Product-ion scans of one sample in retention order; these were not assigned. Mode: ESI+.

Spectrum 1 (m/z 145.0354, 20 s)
(60.987 64), (78.997 104), (80.993 51), (97.008 96), (99.003 51), (100.112 176), (104.009 68), (122.019 999)

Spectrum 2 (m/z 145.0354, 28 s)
(60.987 33), (78.997 65), (80.993 28), (97.008 157), (99.004 58), (100.112 158), (104.009 42), (122.019 999)

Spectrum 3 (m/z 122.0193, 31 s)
(53.913 22), (59.089 22), (59.903 23), (60.987 63), (65.967 34), (69.934 25), (78.997 145), (80.993 43), (97.008 211), (99.003 168), (117.854 28), (122.020 999)

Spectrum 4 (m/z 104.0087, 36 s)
(58.066 46), (60.081 197), (60.958 193), (60.987 43), (61.040 31), (78.997 121), (81.014 92), (90.020 35), (97.008 999), (99.003 288)

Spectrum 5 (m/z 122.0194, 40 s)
(60.987 37), (78.997 100), (80.993 29), (97.008 264), (99.003 146), (104.009 46), (122.020 999)

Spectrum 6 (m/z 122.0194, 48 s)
(60.987 42), (78.997 105), (80.993 41), (97.008 273), (99.003 129), (104.009 41), (122.019 999)

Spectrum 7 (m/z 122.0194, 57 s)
(60.987 39), (78.997 115), (80.993 36), (97.008 263), (99.003 132), (104.009 43), (120.024 10), (122.019 999)

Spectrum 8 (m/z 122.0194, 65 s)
(60.987 42), (62.983 8), (78.997 98), (80.993 36), (97.008 293), (99.003 138), (104.009 45), (122.019 999)

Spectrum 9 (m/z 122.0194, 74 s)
(60.987 90), (62.982 9), (69.075 8), (72.926 8), (78.997 135), (80.993 59), (97.008 191), (99.003 88), (104.009 68), (122.019 999)

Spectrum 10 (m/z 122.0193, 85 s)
(60.987 100), (78.997 112), (80.993 50), (97.008 168), (99.003 110), (100.119 11), (104.009 55), (122.019 999)

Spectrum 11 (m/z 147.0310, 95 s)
(55.935 46), (78.997 31), (97.008 104), (99.003 52), (106.004 28), (122.020 27), (124.015 999), (128.951 95), (142.026 181), (147.031 40)

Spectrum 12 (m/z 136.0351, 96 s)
(60.987 73), (78.997 65), (80.993 85), (97.008 101), (99.003 194), (104.009 101), (111.023 51), (113.019 351), (119.035 27), (122.019 999), (136.035 278)

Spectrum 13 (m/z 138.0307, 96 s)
(60.987 28), (78.997 23), (113.019 34), (115.015 390), (122.019 105), (124.015 999), (133.025 25), (136.035 78)

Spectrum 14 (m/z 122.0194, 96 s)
(50.992 10), (60.987 77), (77.973 13), (78.997 131), (80.993 55), (97.008 164), (99.003 103), (104.009 58), (118.844 14), (122.019 999)

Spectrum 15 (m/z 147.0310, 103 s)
(55.935 51), (60.987 22), (78.997 41), (97.008 75), (99.004 44), (106.004 28), (122.019 32), (124.015 999), (128.951 115), (142.026 132), (147.031 33)

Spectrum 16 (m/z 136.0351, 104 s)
(60.987 27), (78.997 52), (80.993 46), (95.009 23), (97.008 182), (99.003 241), (104.009 57), (111.024 66), (113.019 387), (122.020 999), (136.035 260)

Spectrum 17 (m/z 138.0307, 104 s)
(78.997 30), (97.008 103), (99.004 90), (100.999 35), (113.019 52), (115.015 398), (122.019 134), (124.015 999), (133.025 168), (136.035 110)

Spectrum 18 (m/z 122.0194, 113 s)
(60.987 37), (78.997 91), (80.993 36), (97.008 287), (99.003 125), (104.009 41), (122.020 999)

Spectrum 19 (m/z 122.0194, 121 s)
(60.987 40), (78.997 91), (80.993 31), (97.008 259), (99.003 127), (104.009 46), (120.024 5), (122.020 999)

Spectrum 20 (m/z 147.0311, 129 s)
(55.935 45), (78.997 24), (97.008 88), (99.004 45), (100.999 25), (106.004 27), (122.019 33), (124.015 999), (128.951 116), (129.020 24), (142.026 170), (147.031 36)

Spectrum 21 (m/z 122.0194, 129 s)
(60.987 47), (78.997 105), (80.993 36), (97.008 240), (99.003 123), (104.009 41), (120.024 9), (122.019 999)

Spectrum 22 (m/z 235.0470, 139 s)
(84.045 999), (166.026 94), (184.037 23), (212.031 241), (230.042 51), (235.047 228)

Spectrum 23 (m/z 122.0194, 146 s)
(60.987 37), (78.997 92), (80.993 37), (97.008 291), (99.003 122), (104.009 41), (122.020 999)

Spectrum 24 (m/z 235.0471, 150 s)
(57.012 52), (84.045 999), (149.100 60), (212.031 126), (235.046 124)

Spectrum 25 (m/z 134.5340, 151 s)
(56.965 804), (63.079 68), (84.045 999), (97.992 74), (100.023 149)

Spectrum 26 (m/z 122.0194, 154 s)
(60.987 27), (78.997 75), (80.993 27), (84.045 10), (97.008 289), (99.003 124), (104.009 32), (122.019 999)

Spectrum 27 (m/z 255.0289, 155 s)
(56.965 304), (75.893 52), (84.020 58), (84.044 61), (84.960 561), (88.085 52), (102.970 64), (121.991 62), (140.002 624), (158.013 829), (176.023 58), (186.008 596), (204.018 854), (213.922 68), (214.003 218), (222.028 130), (232.013 999), (250.024 244)

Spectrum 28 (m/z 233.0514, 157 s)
(58.017 51), (84.045 619), (85.888 42), (108.887 51), (164.030 999), (165.070 64), (210.035 357)

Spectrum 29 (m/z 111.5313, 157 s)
(55.036 23), (56.050 36), (56.965 999), (84.045 970), (97.968 52), (99.855 28)

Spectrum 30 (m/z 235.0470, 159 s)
(84.045 999), (91.965 51), (166.025 79), (212.031 313), (235.047 255)

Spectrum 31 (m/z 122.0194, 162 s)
(60.987 33), (78.997 93), (80.993 30), (97.008 271), (99.003 125), (104.009 40), (122.020 999)

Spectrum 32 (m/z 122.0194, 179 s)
(60.987 35), (78.997 93), (80.993 32), (97.008 269), (99.003 127), (104.009 36), (120.024 6), (122.019 999)

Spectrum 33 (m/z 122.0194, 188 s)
(60.987 39), (78.997 104), (80.993 38), (97.008 264), (99.004 128), (104.009 36), (120.024 6), (122.020 999)

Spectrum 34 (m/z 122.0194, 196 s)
(56.965 6), (60.987 75), (62.982 6), (78.997 137), (80.993 43), (97.008 174), (99.003 105), (104.009 35), (122.020 999)

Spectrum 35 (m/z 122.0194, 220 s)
(60.987 38), (78.997 90), (80.993 33), (97.008 273), (99.003 124), (104.009 44), (122.020 999)

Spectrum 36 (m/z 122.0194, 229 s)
(60.987 36), (78.997 89), (80.993 29), (97.008 284), (99.003 123), (104.009 40), (120.024 11), (122.019 999)

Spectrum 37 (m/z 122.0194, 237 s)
(60.987 35), (78.997 80), (80.993 33), (97.008 284), (99.003 137), (104.009 43), (122.019 999)

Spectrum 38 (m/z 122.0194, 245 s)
(60.987 37), (62.983 5), (78.997 91), (80.993 28), (97.008 263), (99.003 124), (104.009 38), (120.024 10), (122.019 999)

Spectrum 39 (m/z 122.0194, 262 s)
(56.965 7), (60.987 29), (78.997 77), (79.018 25), (80.993 32), (88.023 8), (97.008 308), (99.003 127), (104.009 29), (122.019 999)

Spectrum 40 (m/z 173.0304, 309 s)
(80.993 49), (97.008 62), (99.003 288), (104.009 53), (122.019 722), (126.998 32), (132.004 195), (148.977 33), (149.980 28), (150.014 999), (173.032 29)

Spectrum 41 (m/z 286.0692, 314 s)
(135.067 50), (202.037 69), (217.068 51), (243.047 31), (245.042 104), (252.945 21), (261.058 360), (262.929 70), (263.053 999), (280.940 20), (286.069 233)

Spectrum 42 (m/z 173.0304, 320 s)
(80.993 43), (97.008 81), (99.004 338), (104.009 70), (122.020 704), (126.999 34), (128.071 51), (132.004 199), (150.015 999)

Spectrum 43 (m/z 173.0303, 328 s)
(80.993 83), (96.050 37), (99.003 265), (104.009 101), (110.096 46), (122.019 806), (132.004 229), (150.014 999)

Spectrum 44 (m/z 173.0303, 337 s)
(80.993 41), (97.008 67), (99.003 310), (104.009 71), (122.019 810), (126.998 36), (132.004 230), (150.014 999), (173.030 38)

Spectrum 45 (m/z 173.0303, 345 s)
(80.993 51), (97.008 67), (99.003 286), (100.112 37), (104.009 74), (122.019 697), (126.998 34), (132.004 201), (150.014 999)

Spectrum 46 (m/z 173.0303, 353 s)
(78.997 29), (80.993 56), (97.008 88), (99.003 315), (100.112 33), (104.009 58), (122.019 704), (132.004 226), (149.979 35), (150.014 999)

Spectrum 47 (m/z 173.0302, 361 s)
(80.993 45), (97.008 74), (99.003 305), (100.112 36), (104.009 36), (122.019 686), (126.998 36), (132.004 215), (150.014 999)

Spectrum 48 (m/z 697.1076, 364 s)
(56.965 95), (84.960 743), (102.970 138), (134.968 65), (198.991 94), (243.017 103), (322.985 89), (345.027 79), (391.034 778), (402.231 77), (409.045 999), (434.895 78), (472.344 72), (513.074 271), (697.107 301)

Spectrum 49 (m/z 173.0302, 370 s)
(78.997 31), (80.993 47), (97.008 55), (99.003 305), (104.009 52), (122.019 813), (126.998 36), (132.004 228), (150.014 999), (173.030 33)

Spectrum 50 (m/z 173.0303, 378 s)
(80.993 47), (97.008 58), (99.003 297), (100.112 26), (104.009 80), (122.019 790), (126.999 28), (132.004 189), (148.977 29), (149.980 35), (150.014 999)

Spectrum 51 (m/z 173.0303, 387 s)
(78.997 55), (80.993 154), (99.003 251), (104.009 104), (108.061 48), (122.019 905), (132.004 332), (150.015 999)

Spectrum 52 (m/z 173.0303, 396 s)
(51.898 23), (78.997 26), (80.993 114), (99.004 242), (104.009 125), (122.019 724), (132.004 230), (149.978 39), (150.014 999)

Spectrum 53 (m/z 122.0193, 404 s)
(56.965 267), (60.923 24), (60.987 121), (61.007 24), (70.013 65), (78.997 140), (79.018 246), (80.993 29), (88.023 114), (97.008 125), (99.003 64), (122.019 999)

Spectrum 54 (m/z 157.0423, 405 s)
(92.058 64), (119.069 457), (120.077 999), (157.042 877)

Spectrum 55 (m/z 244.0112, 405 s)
(62.023 45), (120.077 92), (156.039 100), (157.042 313), (203.048 237), (244.012 999)

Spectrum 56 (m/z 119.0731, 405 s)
(91.054 119), (104.050 58), (119.074 999)

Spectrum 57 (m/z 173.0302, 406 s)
(80.993 56), (99.003 194), (104.009 91), (112.852 36), (122.019 659), (132.004 79), (150.014 999)

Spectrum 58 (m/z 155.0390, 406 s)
(72.937 129), (90.948 62), (92.058 89), (113.964 133), (119.069 460), (120.077 999)

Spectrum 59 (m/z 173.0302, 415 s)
(80.993 52), (97.008 62), (99.003 284), (100.112 35), (104.009 58), (122.019 672), (126.998 36), (132.004 238), (150.014 999), (173.030 41)

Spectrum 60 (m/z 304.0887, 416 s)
(71.880 44), (77.973 50), (117.947 48), (134.027 57), (134.062 42), (184.804 46), (235.070 49), (253.078 395), (271.089 308), (281.073 999), (299.083 204)

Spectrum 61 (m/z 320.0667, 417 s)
(56.965 132), (84.960 999), (102.970 99), (232.072 48), (279.040 139), (297.051 897), (311.102 63), (315.061 208)

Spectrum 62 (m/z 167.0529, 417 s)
(56.965 162), (74.976 20), (84.960 999), (92.986 46), (102.970 101), (111.056 53), (125.986 41), (135.031 69), (143.997 28), (144.037 131)

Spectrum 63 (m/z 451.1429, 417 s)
(56.050 14), (122.072 23), (186.062 24), (200.042 86), (204.073 19), (218.052 15), (239.053 38), (255.068 13), (257.063 562), (275.073 247), (451.143 999)

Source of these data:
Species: Camellia sinensis
Mass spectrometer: Thermo Q-Exactive Focus
Sample: time: 2 years storage; treatment: Keemum an tea; factory: Anhui Huangshan Qimen County Sunyi Shunan Tea Factory; material: dark tea leaves
Data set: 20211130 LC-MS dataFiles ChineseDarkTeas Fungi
